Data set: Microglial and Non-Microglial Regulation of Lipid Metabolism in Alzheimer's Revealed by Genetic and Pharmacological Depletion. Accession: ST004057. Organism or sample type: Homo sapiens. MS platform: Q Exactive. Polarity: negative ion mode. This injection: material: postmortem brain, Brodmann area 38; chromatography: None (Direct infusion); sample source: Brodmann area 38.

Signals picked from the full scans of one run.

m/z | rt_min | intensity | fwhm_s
942.800 | 2.09 | 5.7e4 | 12
593.366 | 2.09 | 5.7e4 | 22
900.616 | 2.09 | 5.6e4 | 17
784.507 | 2.09 | 5.4e4 | 12
802.532 | 2.09 | 5.4e4 | 8
605.868 | 2.09 | 5.2e4 | 10
716.517 | 2.09 | 4.9e4 | 12
772.543 | 2.09 | 4.6e4 | 12
681.467 | 2.09 | 4.6e4 | 13
674.361 | 2.09 | 4.5e4 | 15
797.542 | 2.09 | 4.2e4 | 12
827.450 | 2.09 | 4.0e4 | 4
640.942 | 2.09 | 3.8e4 | 5
780.523 | 2.09 | 3.8e4 | 5
810.556 | 2.09 | 3.5e4 | 18
874.600 | 2.09 | 3.5e4 | 5
674.397 | 2.09 | 3.1e4 | 4
919.629 | 2.10 | 5.8e4 | 13
618.373 | 2.10 | 5.7e4 | 9
917.531 | 2.10 | 5.5e4 | 12
682.584 | 2.10 | 5.4e4 | 25
685.440 | 2.10 | 5.3e4 | 6
786.560 | 2.10 | 5.2e4 | 7
778.531 | 2.10 | 5.0e4 | 17
620.915 | 2.10 | 4.1e4 | 2
565.514 | 2.10 | 4.1e4 | 15
727.440 | 2.10 | 3.9e4 | 7
716.324 | 2.10 | 3.7e4 | 4
826.509 | 2.10 | 3.6e4 | 6
710.943 | 2.10 | 3.5e4 | 6
610.948 | 2.10 | 2.7e4 | 5
744.548 | 2.11 | 5.9e4 | 7
562.259 | 2.11 | 5.7e4 | 20
871.527 | 2.11 | 4.6e4 | 12
776.501 | 2.12 | 5.9e4 | 5
711.471 | 2.12 | 5.9e4 | 12
842.584 | 2.12 | 5.8e4 | 13
835.559 | 2.12 | 5.7e4 | 18
592.358 | 2.12 | 5.3e4 | 10
586.492 | 2.12 | 5.3e4 | 17
905.650 | 2.12 | 5.0e4 | 9
714.493 | 2.12 | 4.6e4 | 2
857.460 | 2.12 | 4.6e4 | 11
769.528 | 2.12 | 4.4e4 | 13
823.525 | 2.12 | 4.2e4 | 20
640.341 | 2.12 | 4.0e4 | 12
678.459 | 2.12 | 4.0e4 | 12
966.910 | 2.12 | 3.9e4 | 9
593.231 | 2.12 | 3.4e4 | 2
736.434 | 2.12 | 3.2e4 | 7
846.542 | 2.13 | 6.0e4 | 4
772.521 | 2.13 | 4.1e4 | 4
916.914 | 2.13 | 3.3e4 | 7
604.357 | 2.15 | 3.5e4 | 7
973.829 | 2.17 | 2.9e4 | 6
978.880 | 2.18 | 5.5e4 | 4
967.916 | 2.18 | 4.7e4 | 6
677.443 | 2.18 | 3.8e4 | 3
701.939 | 2.18 | 3.2e4 | 3
605.868 | 2.18 | 3.2e4 | 4
664.342 | 2.18 | 3.1e4 | 3
892.526 | 2.19 | 4.3e4 | 17
606.884 | 2.19 | 4.3e4 | 4
701.525 | 2.19 | 4.0e4 | 8
912.561 | 2.19 | 3.5e4 | 5
910.930 | 2.19 | 3.3e4 | 5
745.496 | 2.19 | 3.3e4 | 12
928.884 | 2.20 | 4.7e4 | 4
758.491 | 2.20 | 3.8e4 | 7
752.004 | 2.20 | 3.2e4 | 5
735.437 | 2.21 | 3.5e4 | 4
658.933 | 2.23 | 4.3e4 | 4
795.895 | 2.23 | 4.0e4 | 4
617.365 | 2.23 | 3.7e4 | 3
722.447 | 2.24 | 6.0e4 | 17
593.947 | 2.24 | 5.7e4 | 17
850.545 | 2.24 | 5.6e4 | 7
798.529 | 2.24 | 4.6e4 | 3
607.380 | 2.24 | 4.2e4 | 3
692.441 | 2.24 | 3.8e4 | 4
759.511 | 2.24 | 3.4e4 | 5
594.876 | 2.24 | 3.4e4 | 6
803.893 | 2.24 | 2.8e4 | 2
794.526 | 2.25 | 4.3e4 | 6
857.460 | 2.25 | 4.2e4 | 4
844.636 | 2.25 | 3.4e4 | 16
659.380 | 2.25 | 3.4e4 | 5
599.495 | 2.26 | 5.7e4 | 17
822.556 | 2.26 | 5.1e4 | 26
559.452 | 2.26 | 4.6e4 | 4
567.530 | 2.26 | 4.5e4 | 5
795.510 | 2.26 | 4.3e4 | 3
650.061 | 2.26 | 4.3e4 | 4
558.061 | 2.26 | 4.2e4 | 6
776.501 | 2.26 | 3.9e4 | 11
593.231 | 2.26 | 3.2e4 | 9
551.185 | 2.26 | 3.2e4 | 10
640.341 | 2.26 | 3.1e4 | 12
803.535 | 2.26 | 3.0e4 | 5
722.508 | 2.27 | 4.0e4 | 9
